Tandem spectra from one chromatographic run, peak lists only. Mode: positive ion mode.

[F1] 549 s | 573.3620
[165.015 (9) 167.031 (12) 169.008 (4) 170.010 (3) 171.027 (19) 183.025 (10) 191.170 (5) 193.008 (4) 197.004 (9) 199.023 (9) 211.021 (22) 239.016 (6) 243.011 (11) 257.027 (100) 258.032 (8) 261.105 (3) 263.134 (4) 275.037 (5) 299.067 (3) 319.205 (3) 337.108 (14) 365.129 (4)]

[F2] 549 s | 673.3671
[135.109 (5) 143.104 (4) 149.055 (4) 163.071 (5) 279.120 (15) 293.211 (3) 323.073 (9) 343.327 (3) 349.268 (4) 361.135 (6) 379.138 (7) 407.201 (40) 408.205 (5) 499.246 (3) 543.224 (7) 544.239 (5) 599.302 (4) 617.306 (18) 618.303 (6) 670.510 (3) 671.473 (6) 673.364 (100)]

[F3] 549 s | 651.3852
[207.007 (6) 208.010 (3) 211.095 (2) 223.010 (2) 232.981 (4) 250.988 (4) 260.978 (10) 263.066 (3) 269.001 (3) 278.987 (50) 297.002 (4) 335.052 (5) 337.103 (100) 338.106 (19) 339.108 (5) 353.059 (6) 354.074 (3) 409.127 (7) 419.178 (3) 568.416 (8) 590.394 (4) 649.451 (6)]

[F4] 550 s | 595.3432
[139.106 (6) 177.106 (5) 183.138 (4) 199.128 (6) 267.146 (5) 269.135 (4) 389.118 (5) 463.188 (11) 464.192 (4) 465.243 (4) 481.207 (6) 484.213 (4) 491.266 (4) 494.287 (4) 519.248 (4) 537.264 (20) 538.270 (5) 539.277 (6) 592.409 (4) 593.328 (100) 593.409 (9) 595.342 (78)]

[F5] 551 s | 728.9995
[117.085 (23) 157.098 (24) 157.117 (32) 175.130 (62) 184.069 (51) 186.118 (43) 197.112 (27) 215.142 (25) 233.173 (48) 244.166 (19) 273.192 (28) 365.133 (49) 389.251 (38) 447.292 (45) 505.332 (41) 563.368 (36) 621.418 (30) 679.454 (19) 725.545 (21) 726.506 (22) 726.576 (20) 728.995 (100)]

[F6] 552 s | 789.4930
[123.111 (17) 133.081 (31) 137.132 (23) 177.104 (21) 184.069 (100) 188.105 (21) 210.113 (15) 219.118 (13) 221.139 (20) 233.093 (16) 247.090 (13) 265.155 (14) 283.170 (16) 309.276 (14) 337.103 (26) 786.495 (26) 786.597 (56) 787.006 (26) 787.510 (28) 787.556 (27) 787.603 (26) 789.488 (84)]

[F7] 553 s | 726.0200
[115.071 (72) 117.088 (100) 157.118 (71) 175.130 (84) 177.113 (31) 184.072 (24) 186.119 (41) 233.169 (94) 289.194 (26) 291.215 (43) 309.223 (25) 361.264 (29) 365.130 (37) 387.238 (29) 389.248 (25) 447.294 (36) 503.320 (25) 723.392 (38) 723.482 (71) 724.470 (32) 724.511 (29) 726.031 (29)]

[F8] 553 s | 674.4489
[205.044 (16) 231.060 (10) 249.073 (13) 251.129 (10) 277.069 (32) 279.123 (13) 305.064 (100) 323.074 (89) 324.076 (10) 333.130 (17) 337.105 (12) 351.145 (23) 352.138 (10) 365.143 (9) 379.139 (29) 380.138 (11) 407.204 (31) 435.203 (24) 436.207 (12) 487.168 (12) 512.427 (10) 513.431 (11)]

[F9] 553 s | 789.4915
[123.114 (10) 133.085 (9) 149.093 (10) 165.079 (12) 177.109 (27) 184.070 (100) 185.073 (15) 230.151 (10) 249.105 (9) 287.130 (13) 293.142 (9) 337.104 (11) 383.228 (10) 445.229 (12) 507.334 (10) 508.353 (9) 551.357 (11) 598.382 (9) 786.522 (12) 786.608 (52) 787.020 (12) 787.605 (35)]

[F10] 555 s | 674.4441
[127.108 (15) 177.112 (14) 249.072 (22) 251.124 (21) 277.067 (18) 279.114 (15) 305.064 (64) 305.138 (14) 306.069 (17) 323.072 (100) 324.081 (15) 333.133 (22) 351.141 (29) 365.141 (23) 379.135 (45) 380.138 (20) 397.153 (14) 407.206 (27) 408.205 (14) 435.197 (23) 509.269 (13) 671.473 (23)]

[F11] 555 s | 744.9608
[87.040 (45) 133.080 (100) 177.109 (45) 210.115 (45) 233.177 (37) 249.111 (49) 293.142 (59) 295.220 (30) 306.274 (36) 308.292 (33) 309.304 (33) 311.296 (39) 371.222 (35) 381.283 (32) 445.182 (35) 551.371 (37) 601.517 (61) 602.521 (40) 734.459 (30) 741.952 (30) 742.462 (80) 742.497 (92)]

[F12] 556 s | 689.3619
[125.111 (9) 131.063 (10) 169.016 (11) 177.107 (12) 184.062 (10) 215.014 (20) 271.078 (16) 337.101 (11) 395.204 (13) 423.194 (25) 479.261 (35) 481.266 (12) 497.267 (39) 499.282 (18) 552.347 (9) 633.302 (27) 685.483 (11) 686.469 (10) 687.343 (11) 687.419 (11) 687.485 (45) 689.360 (100)]

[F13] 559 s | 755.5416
[117.087 (16) 157.099 (9) 157.120 (5) 175.134 (15) 184.070 (100) 186.119 (11) 233.173 (15) 283.161 (5) 291.215 (12) 337.106 (5) 349.255 (7) 389.246 (6) 397.380 (5) 407.298 (10) 425.305 (4) 483.355 (6) 505.335 (6) 560.503 (10) 679.456 (4) 722.556 (5) 753.492 (8) 753.558 (9)]

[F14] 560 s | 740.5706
[89.054 (14) 107.049 (10) 117.064 (11) 133.081 (29) 171.133 (14) 175.095 (15) 227.195 (10) 243.208 (23) 260.233 (52) 291.234 (13) 300.286 (22) 304.266 (16) 306.274 (32) 311.291 (100) 312.299 (18) 371.225 (12) 542.488 (13) 543.514 (11) 601.525 (14) 737.488 (12) 737.537 (12) 738.492 (15)]

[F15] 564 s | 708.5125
[87.039 (16) 89.049 (8) 117.087 (12) 171.101 (13) 184.068 (41) 215.162 (12) 233.172 (25) 261.170 (8) 267.152 (8) 315.251 (8) 365.135 (39) 366.132 (14) 378.241 (8) 476.236 (8) 585.408 (14) 592.404 (8) 705.383 (100) 705.466 (16) 705.492 (18) 706.383 (54) 706.480 (15) 708.511 (12)]

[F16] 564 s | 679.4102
[121.098 (7) 133.081 (7) 149.092 (10) 177.117 (9) 180.031 (7) 205.117 (7) 257.139 (7) 285.151 (7) 321.066 (10) 330.264 (7) 337.103 (57) 338.101 (11) 339.899 (7) 365.134 (100) 366.140 (17) 375.204 (8) 537.484 (7) 676.467 (11) 677.390 (39) 677.437 (17) 677.499 (8) 679.404 (77)]

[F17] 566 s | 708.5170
[115.071 (9) 117.087 (8) 184.069 (6) 184.088 (5) 185.148 (6) 203.130 (5) 215.165 (5) 233.173 (8) 247.151 (4) 279.180 (8) 296.227 (5) 309.275 (8) 365.132 (42) 366.135 (8) 377.317 (6) 429.156 (5) 505.334 (6) 705.380 (100) 705.562 (8) 706.386 (55) 706.531 (13) 708.522 (9)]

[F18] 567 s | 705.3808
[81.031 (5) 133.085 (13) 147.113 (5) 181.117 (10) 184.071 (26) 260.064 (5) 305.070 (8) 311.235 (5) 355.256 (6) 361.158 (9) 365.135 (25) 369.081 (6) 447.196 (10) 476.245 (15) 649.317 (13) 650.339 (5) 651.320 (7) 702.440 (6) 702.528 (12) 703.477 (7) 703.527 (11) 705.379 (100)]

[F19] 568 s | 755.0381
[115.071 (7) 117.084 (14) 157.118 (4) 166.125 (4) 175.127 (10) 177.088 (4) 184.069 (100) 185.071 (6) 185.112 (8) 186.122 (3) 231.157 (5) 233.173 (14) 235.160 (4) 291.209 (4) 306.274 (4) 309.222 (4) 445.084 (3) 447.288 (4) 677.448 (4) 737.502 (4) 751.585 (4) 753.504 (3)]

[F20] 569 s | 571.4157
[89.057 (6) 124.082 (5) 135.110 (4) 151.090 (4) 170.151 (7) 171.147 (5) 175.074 (7) 181.049 (9) 182.036 (4) 207.061 (6) 209.081 (6) 219.213 (6) 230.096 (5) 233.068 (5) 253.070 (6) 269.293 (5) 310.277 (5) 311.288 (5) 337.105 (5) 409.303 (4) 569.437 (17) 571.416 (100)]

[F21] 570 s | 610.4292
[109.096 (5) 125.090 (3) 141.016 (21) 151.071 (100) 152.075 (16) 152.102 (3) 159.026 (5) 175.073 (10) 200.926 (5) 217.079 (5) 247.094 (3) 261.124 (3) 262.249 (5) 265.244 (3) 305.294 (5) 311.286 (3) 327.103 (4) 417.375 (5) 418.383 (7) 482.375 (7) 483.376 (4) 607.420 (3)]

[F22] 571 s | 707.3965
[184.069 (3) 287.046 (2) 295.011 (4) 296.008 (2) 297.010 (7) 314.015 (3) 333.035 (4) 365.136 (7) 366.139 (2) 370.088 (2) 389.107 (2) 475.205 (2) 505.273 (4) 521.194 (3) 577.264 (6) 595.278 (4) 637.367 (2) 651.335 (13) 652.337 (2) 703.522 (3) 705.542 (2) 707.397 (100)]

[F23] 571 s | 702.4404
[177.014 (3) 184.072 (3) 205.007 (2) 223.021 (18) 249.001 (9) 251.014 (3) 267.012 (17) 268.015 (4) 276.992 (5) 285.023 (2) 295.006 (100) 296.008 (10) 307.260 (3) 310.999 (5) 313.017 (69) 314.021 (11) 351.068 (4) 369.075 (25) 370.082 (4) 425.146 (16) 426.147 (3) 481.203 (4)]

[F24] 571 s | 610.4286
[95.081 (7) 141.013 (4) 151.072 (100) 152.076 (14) 159.027 (4) 175.066 (6) 176.073 (6) 177.114 (6) 210.122 (4) 217.082 (6) 241.176 (4) 265.254 (6) 307.267 (7) 307.323 (4) 312.296 (4) 327.105 (6) 349.348 (4) 417.371 (18) 418.372 (8) 466.362 (6) 482.370 (12) 607.441 (4)]

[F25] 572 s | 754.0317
[115.071 (12) 133.082 (6) 157.121 (9) 161.119 (6) 175.134 (12) 184.070 (100) 199.105 (7) 215.135 (5) 243.151 (9) 333.291 (6) 361.319 (6) 363.156 (5) 369.216 (6) 389.259 (9) 395.378 (6) 426.377 (7) 436.235 (6) 445.274 (5) 679.391 (8) 751.436 (11) 751.545 (8) 752.472 (7)]

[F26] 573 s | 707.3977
[173.127 (2) 184.072 (8) 195.133 (2) 292.199 (2) 295.006 (3) 296.011 (3) 333.038 (3) 365.135 (20) 366.139 (3) 503.180 (2) 549.272 (3) 577.256 (4) 578.263 (3) 633.340 (3) 651.340 (8) 652.335 (3) 704.461 (3) 704.541 (2) 705.377 (7) 705.519 (3) 705.558 (5) 707.396 (100)]

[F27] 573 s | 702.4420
[113.055 (7) 151.110 (6) 177.016 (9) 223.023 (18) 248.998 (18) 249.112 (6) 251.011 (7) 267.009 (21) 291.191 (7) 295.007 (100) 296.007 (15) 304.046 (6) 311.002 (9) 313.017 (65) 314.020 (22) 333.041 (7) 365.130 (7) 369.080 (31) 370.080 (6) 425.144 (13) 427.148 (6) 637.368 (7)]

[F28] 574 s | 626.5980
[133.096 (4) 143.104 (6) 199.127 (3) 212.139 (3) 217.078 (3) 234.145 (4) 261.098 (5) 306.268 (3) 317.304 (3) 319.313 (11) 320.310 (4) 321.322 (12) 322.319 (6) 323.320 (4) 325.197 (4) 326.202 (3) 344.228 (3) 449.348 (3) 623.500 (6) 624.471 (5) 624.579 (3) 626.597 (100)]

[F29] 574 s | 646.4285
[119.080 (9) 149.060 (8) 151.108 (9) 234.148 (11) 262.146 (7) 278.142 (8) 280.148 (18) 281.152 (9) 291.190 (12) 300.173 (8) 335.184 (13) 337.103 (33) 367.197 (7) 526.390 (10) 534.306 (8) 586.405 (9) 587.407 (10) 643.356 (8) 643.406 (7) 643.457 (9) 644.407 (26) 646.426 (100)]

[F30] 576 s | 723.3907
[283.257 (7) 305.039 (12) 315.028 (14) 333.035 (63) 334.036 (20) 389.097 (26) 390.099 (8) 404.177 (6) 409.254 (6) 425.377 (8) 445.150 (14) 447.297 (9) 473.221 (7) 576.311 (7) 599.420 (8) 621.416 (7) 667.330 (20) 668.337 (7) 671.351 (11) 721.407 (9) 721.484 (9) 723.391 (100)]

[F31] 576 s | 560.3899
[163.106 (7) 179.069 (9) 190.124 (7) 193.117 (7) 199.133 (6) 206.113 (6) 208.128 (12) 218.107 (5) 236.128 (14) 254.137 (17) 256.144 (7) 269.240 (9) 276.110 (5) 305.173 (8) 388.243 (28) 446.255 (12) 448.262 (30) 500.366 (28) 557.440 (6) 558.372 (11) 558.461 (8) 560.386 (100)]

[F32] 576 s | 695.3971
[99.043 (4) 159.111 (5) 177.109 (6) 211.020 (5) 219.135 (4) 285.005 (6) 302.222 (4) 324.290 (5) 519.252 (4) 521.285 (6) 539.276 (5) 565.252 (9) 593.327 (14) 594.354 (5) 621.322 (4) 639.337 (6) 692.518 (6) 693.394 (7) 693.490 (7) 693.529 (6) 693.594 (4) 695.395 (100)]

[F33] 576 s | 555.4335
[135.076 (9) 164.113 (8) 190.120 (25) 191.118 (19) 208.129 (24) 209.136 (10) 218.115 (12) 234.106 (18) 236.124 (44) 237.126 (21) 252.123 (21) 254.134 (100) 255.143 (15) 303.145 (9) 386.226 (13) 399.308 (11) 423.329 (9) 446.250 (11) 552.387 (11) 552.536 (10) 553.402 (15) 553.469 (8)]

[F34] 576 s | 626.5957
[103.071 (5) 135.077 (6) 135.113 (7) 177.113 (5) 182.106 (4) 187.143 (5) 195.095 (4) 210.114 (4) 233.146 (5) 276.209 (4) 306.281 (5) 319.307 (25) 320.314 (6) 321.320 (9) 325.192 (6) 343.219 (7) 623.386 (7) 623.460 (6) 623.515 (7) 624.445 (6) 624.470 (7) 626.594 (100)]

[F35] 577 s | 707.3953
[251.011 (2) 269.029 (2) 295.005 (2) 296.014 (2) 297.021 (13) 315.032 (17) 316.034 (2) 333.035 (5) 365.136 (6) 371.094 (4) 427.156 (2) 505.281 (2) 521.201 (2) 577.259 (6) 578.266 (2) 579.275 (3) 596.270 (2) 633.326 (2) 651.335 (13) 652.335 (4) 653.352 (5) 707.395 (100)]

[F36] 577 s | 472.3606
[81.064 (7) 95.045 (15) 97.087 (9) 107.071 (6) 109.062 (9) 109.096 (6) 111.078 (7) 125.056 (47) 126.059 (9) 133.104 (8) 135.040 (39) 141.088 (7) 153.024 (6) 153.050 (100) 154.056 (10) 163.071 (7) 171.062 (90) 172.063 (11) 177.109 (9) 181.065 (7) 217.155 (6) 273.257 (6)]

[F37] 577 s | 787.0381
[117.087 (25) 157.119 (18) 175.127 (18) 184.070 (49) 186.121 (20) 215.138 (21) 244.159 (17) 273.187 (19) 291.214 (10) 302.203 (16) 331.221 (11) 389.247 (22) 447.291 (27) 505.329 (27) 563.380 (16) 621.416 (17) 737.500 (10) 783.522 (12) 783.593 (10) 784.062 (16) 784.563 (38) 787.040 (100)]

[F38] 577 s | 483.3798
[81.060 (6) 121.098 (5) 157.089 (5) 169.044 (8) 184.170 (8) 219.203 (6) 375.351 (4) 417.331 (5) 481.354 (7) 481.410 (4) 483.383 (100)]

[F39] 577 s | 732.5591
[184.071 (40) 245.224 (9) 262.249 (19) 263.241 (11) 272.250 (16) 280.263 (40) 281.260 (9) 297.021 (18) 298.270 (13) 314.264 (10) 315.032 (10) 316.282 (10) 534.479 (21) 535.479 (9) 552.496 (100) 553.498 (34) 554.497 (13) 570.503 (43) 571.517 (26) 713.475 (10) 729.514 (11) 730.439 (11)]

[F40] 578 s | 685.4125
[157.113 (7) 163.146 (5) 215.174 (6) 223.028 (8) 225.033 (9) 226.044 (8) 248.996 (9) 251.013 (12) 267.011 (12) 279.014 (12) 295.004 (10) 295.224 (5) 297.022 (100) 298.033 (7) 313.013 (23) 315.033 (70) 333.041 (8) 341.298 (6) 369.085 (6) 681.885 (6) 683.424 (6) 683.507 (9)]

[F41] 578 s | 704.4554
[223.020 (8) 225.035 (13) 249.000 (11) 251.017 (7) 267.009 (8) 269.026 (5) 295.005 (23) 297.022 (100) 298.022 (11) 313.016 (19) 315.032 (91) 316.038 (11) 323.072 (7) 333.043 (7) 353.085 (5) 365.132 (8) 369.082 (9) 371.095 (26) 372.097 (5) 427.157 (16) 483.220 (5) 651.332 (9)]

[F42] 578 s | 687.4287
[179.027 (8) 211.021 (8) 223.020 (9) 225.039 (21) 229.031 (10) 249.001 (9) 251.017 (9) 255.014 (5) 257.023 (4) 267.086 (5) 269.030 (6) 295.006 (13) 297.022 (100) 298.028 (7) 301.019 (13) 313.015 (13) 315.033 (86) 316.034 (11) 323.142 (5) 340.285 (4) 371.098 (14) 685.504 (16)]

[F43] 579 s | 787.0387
[117.087 (35) 175.127 (21) 184.069 (91) 186.119 (25) 233.173 (27) 235.157 (23) 273.182 (14) 313.201 (14) 331.213 (15) 337.099 (12) 389.250 (25) 447.294 (26) 505.336 (24) 506.339 (13) 563.375 (22) 621.421 (19) 679.460 (25) 737.490 (14) 783.576 (19) 784.561 (46) 785.065 (20) 787.042 (100)]

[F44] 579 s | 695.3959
[133.080 (5) 197.152 (4) 233.070 (6) 298.162 (6) 300.128 (4) 303.023 (5) 313.205 (6) 343.222 (5) 419.180 (5) 431.314 (4) 483.384 (4) 521.262 (6) 537.262 (4) 593.331 (23) 595.338 (5) 621.319 (7) 622.329 (8) 623.463 (5) 693.404 (8) 693.483 (5) 693.560 (7) 695.400 (100)]

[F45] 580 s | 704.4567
[223.022 (6) 225.039 (9) 249.000 (12) 251.017 (10) 269.025 (6) 295.008 (16) 297.022 (100) 298.023 (12) 313.017 (16) 314.020 (4) 315.032 (88) 316.035 (14) 323.073 (5) 333.037 (6) 369.079 (6) 371.095 (24) 379.136 (4) 425.148 (5) 427.156 (16) 435.201 (4) 483.224 (7) 651.331 (6)]

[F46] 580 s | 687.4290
[177.107 (5) 179.030 (6) 207.023 (6) 223.019 (7) 225.040 (19) 233.005 (5) 248.999 (7) 255.015 (4) 267.011 (6) 269.030 (7) 279.015 (6) 283.007 (4) 296.977 (4) 297.021 (100) 298.023 (10) 301.016 (10) 315.032 (70) 316.037 (7) 333.045 (9) 371.090 (14) 685.477 (9) 687.428 (4)]

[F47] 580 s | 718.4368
[236.996 (7) 239.089 (37) 267.083 (19) 283.010 (8) 283.259 (14) 293.068 (9) 295.150 (19) 310.999 (14) 311.074 (13) 323.147 (42) 333.037 (6) 339.068 (7) 349.125 (8) 367.139 (17) 395.132 (9) 395.208 (7) 397.220 (16) 423.201 (100) 424.199 (21) 497.276 (27) 498.270 (9) 525.268 (16)]

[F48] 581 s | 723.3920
[251.181 (2) 283.270 (5) 305.034 (2) 333.025 (3) 337.103 (8) 352.158 (2) 361.215 (2) 393.086 (4) 397.381 (3) 423.363 (2) 445.165 (2) 593.247 (2) 611.261 (3) 621.325 (2) 622.329 (2) 667.337 (8) 668.336 (6) 671.364 (2) 679.464 (2) 721.411 (10) 721.488 (3) 723.392 (100)]

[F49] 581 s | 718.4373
[193.015 (11) 237.001 (24) 239.017 (29) 239.090 (19) 283.009 (18) 283.258 (12) 293.061 (23) 295.149 (12) 311.002 (35) 311.076 (28) 323.149 (59) 329.017 (15) 333.031 (13) 367.059 (13) 367.137 (57) 397.217 (33) 423.200 (100) 424.201 (32) 425.205 (15) 497.276 (27) 525.263 (28) 526.277 (14)]

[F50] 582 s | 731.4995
[107.080 (10) 123.111 (10) 127.035 (9) 184.072 (23) 277.214 (12) 297.023 (17) 337.102 (100) 338.107 (66) 339.112 (28) 365.135 (11) 415.266 (15) 534.492 (14) 539.308 (9) 552.491 (25) 553.494 (16) 711.469 (30) 712.470 (18) 713.494 (52) 714.495 (29) 728.475 (10) 729.475 (23) 731.491 (21)]

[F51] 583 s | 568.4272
[95.072 (6) 119.078 (11) 133.098 (10) 135.115 (13) 145.095 (10) 171.115 (14) 173.133 (7) 175.105 (7) 180.096 (7) 183.118 (7) 192.136 (9) 197.132 (19) 202.119 (30) 220.129 (24) 225.161 (6) 236.158 (6) 247.147 (9) 248.124 (46) 266.133 (100) 267.136 (6) 338.264 (9) 566.557 (10)]

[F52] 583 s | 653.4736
[93.064 (13) 95.083 (10) 133.080 (12) 197.150 (16) 203.141 (15) 219.135 (11) 228.139 (11) 246.147 (33) 247.131 (21) 248.135 (11) 261.109 (16) 274.136 (15) 277.029 (9) 277.211 (10) 292.153 (100) 308.267 (10) 310.160 (33) 337.101 (96) 338.107 (30) 650.417 (9) 651.402 (15) 651.492 (16)]

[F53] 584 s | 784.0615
[115.072 (23) 117.090 (10) 171.135 (10) 175.129 (15) 184.071 (100) 185.114 (9) 233.173 (18) 244.166 (7) 273.185 (7) 328.744 (6) 337.106 (8) 367.263 (7) 387.232 (10) 413.265 (18) 445.264 (6) 619.405 (7) 622.422 (6) 722.474 (6) 780.467 (11) 780.544 (24) 781.488 (7) 781.571 (23)]

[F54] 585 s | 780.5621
[115.068 (22) 117.086 (20) 146.980 (10) 149.052 (9) 175.130 (25) 184.070 (100) 233.172 (14) 243.155 (12) 251.187 (9) 291.215 (13) 320.737 (13) 329.154 (11) 365.135 (10) 391.282 (11) 413.267 (11) 439.310 (9) 465.344 (14) 721.483 (29) 778.534 (21) 778.625 (15) 778.663 (10) 780.552 (97)]

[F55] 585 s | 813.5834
[115.070 (31) 117.087 (75) 157.121 (36) 175.131 (70) 233.173 (95) 244.162 (48) 251.186 (33) 287.040 (39) 291.219 (36) 328.755 (31) 343.094 (30) 389.250 (32) 399.160 (31) 447.296 (58) 505.333 (30) 563.379 (32) 621.420 (30) 737.499 (50) 809.590 (37) 810.589 (60) 811.566 (45) 813.573 (100)]

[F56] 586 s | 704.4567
[184.071 (12) 207.020 (6) 225.036 (10) 251.015 (5) 269.027 (10) 279.011 (7) 283.263 (6) 297.023 (100) 298.031 (12) 311.289 (7) 315.032 (90) 316.037 (11) 333.043 (7) 337.102 (17) 338.108 (4) 365.131 (18) 371.097 (18) 372.101 (7) 393.304 (4) 427.164 (9) 483.244 (5) 701.490 (4)]

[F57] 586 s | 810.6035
[117.090 (56) 133.082 (29) 157.121 (38) 175.129 (82) 184.074 (86) 186.120 (23) 215.146 (33) 233.172 (100) 244.163 (23) 283.259 (52) 291.215 (57) 331.223 (27) 389.247 (32) 455.227 (28) 505.333 (39) 585.361 (29) 616.461 (22) 621.420 (30) 806.567 (47) 807.582 (35) 808.584 (77) 808.690 (97)]

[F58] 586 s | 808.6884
[108.082 (7) 115.070 (7) 117.091 (7) 133.082 (7) 180.985 (7) 183.093 (6) 184.070 (100) 185.075 (9) 199.131 (10) 233.177 (13) 283.259 (71) 284.264 (19) 309.237 (9) 309.274 (9) 343.104 (7) 349.259 (6) 360.997 (12) 441.323 (5) 621.416 (6) 805.536 (6) 806.564 (13) 808.679 (10)]

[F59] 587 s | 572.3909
[109.063 (11) 123.115 (11) 149.130 (17) 151.069 (11) 159.112 (17) 210.144 (10) 230.115 (16) 246.150 (14) 248.124 (33) 249.130 (11) 288.113 (16) 311.198 (13) 317.171 (18) 348.129 (15) 375.220 (10) 400.242 (20) 460.269 (41) 461.255 (15) 512.364 (25) 513.364 (11) 570.432 (12) 572.391 (100)]

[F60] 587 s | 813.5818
[115.071 (37) 117.086 (84) 159.134 (51) 175.129 (100) 186.124 (47) 215.141 (46) 233.171 (75) 273.186 (51) 291.215 (64) 302.208 (44) 349.255 (53) 367.272 (38) 389.253 (55) 407.302 (43) 447.303 (40) 505.334 (37) 563.382 (40) 585.356 (38) 795.545 (45) 811.555 (53) 811.590 (47) 813.590 (94)]

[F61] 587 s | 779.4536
[117.084 (4) 146.979 (15) 159.131 (5) 184.070 (60) 185.078 (7) 233.173 (11) 279.232 (7) 323.257 (4) 447.297 (7) 467.811 (6) 575.526 (4) 597.484 (19) 598.490 (7) 677.385 (5) 677.446 (5) 705.387 (6) 721.474 (12) 722.459 (7) 776.592 (5) 777.449 (7) 777.556 (7) 779.453 (100)]

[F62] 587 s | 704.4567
[123.114 (13) 140.060 (13) 184.073 (22) 225.034 (27) 269.034 (16) 297.022 (85) 298.030 (42) 309.277 (14) 315.033 (100) 321.235 (20) 324.262 (13) 337.106 (44) 365.132 (62) 365.185 (14) 366.145 (13) 371.091 (43) 427.159 (21) 497.380 (13) 613.356 (23) 644.452 (15) 701.518 (28) 702.531 (13)]

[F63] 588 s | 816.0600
[117.086 (34) 175.128 (15) 186.120 (20) 215.142 (14) 233.170 (37) 244.165 (22) 273.186 (23) 313.202 (14) 337.107 (12) 389.246 (22) 447.292 (19) 505.324 (14) 563.381 (15) 621.413 (14) 679.466 (17) 737.502 (18) 812.621 (16) 813.084 (15) 813.591 (33) 813.636 (35) 814.091 (17) 816.064 (100)]

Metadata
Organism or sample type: Homo sapiens
MS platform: maXis
Study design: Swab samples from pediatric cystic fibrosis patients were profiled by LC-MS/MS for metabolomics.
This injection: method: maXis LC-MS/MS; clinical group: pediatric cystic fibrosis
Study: Pediatric CF samples
Repository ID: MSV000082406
